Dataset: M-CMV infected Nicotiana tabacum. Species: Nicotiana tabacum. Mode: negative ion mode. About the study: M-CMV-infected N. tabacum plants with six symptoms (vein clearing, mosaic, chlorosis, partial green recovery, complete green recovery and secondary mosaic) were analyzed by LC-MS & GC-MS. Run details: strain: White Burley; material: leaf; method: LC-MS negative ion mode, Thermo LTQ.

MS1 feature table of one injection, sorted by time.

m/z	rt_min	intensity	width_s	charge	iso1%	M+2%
551.2	2.03	9.2e2	5	-	-	-
275.1	2.03	8.2e2	3	-	-	-
344.9	2.04	2.5e3	5	-	-	-
403.2	2.04	2.1e3	2	-	-	-
111.1	2.04	2.3e3	8	-	-	-
277.2	2.04	9.9e2	8	-	-	-
287.1	2.04	8.8e2	6	-	-	-
250.3	2.05	2.5e3	17	-	-	-
82.3	2.05	1.0e3	8	-	-	-
325.0	2.05	8.7e2	5	-	-	-
319.4	2.05	7.9e2	3	-	-	-
489.0	2.06	3.2e3	1	1	25	-
251.0	2.06	1.6e3	10	-	-	-
453.3	2.06	1.0e3	4	-	-	-
288.1	2.06	9.6e2	3	-	-	-
373.2	2.06	9.0e2	8	-	-	-
234.2	2.06	8.4e2	6	-	-	-
382.2	2.07	4.5e3	2	1	16	-
504.2	2.07	4.3e3	2	1	27	-
454.0	2.07	2.7e3	1	1	33	-
407.2	2.07	2.5e3	3	1	25	23
769.2	2.07	1.6e3	2	1	31	-
222.0	2.07	1.2e3	4	-	-	-
247.0	2.07	1.1e3	2	-	-	-
449.3	2.08	3.7e3	2	1	22	-
403.1	2.08	1.6e3	2	-	-	-
499.3	2.08	1.6e3	2	-	-	-
318.6	2.08	1.3e3	36	-	-	-
353.2	2.09	2.8e3	2	1	24	-
224.1	2.09	1.9e3	3	-	-	-
156.2	2.09	1.1e3	8	-	-	-
411.2	2.09	1.6e3	4	-	-	-
412.2	2.09	8.4e2	4	-	-	-
260.8	2.10	8.1e2	6	-	-	-
544.1	2.11	1.5e3	3	1	43	-
648.3	2.11	1.2e3	3	1	56	-
506.3	2.11	9.8e2	2	-	-	-
182.0	2.12	3.9e3	2	-	-	-
289.2	2.12	3.9e3	2	-	-	-
592.3	2.12	3.7e3	1	-	-	-
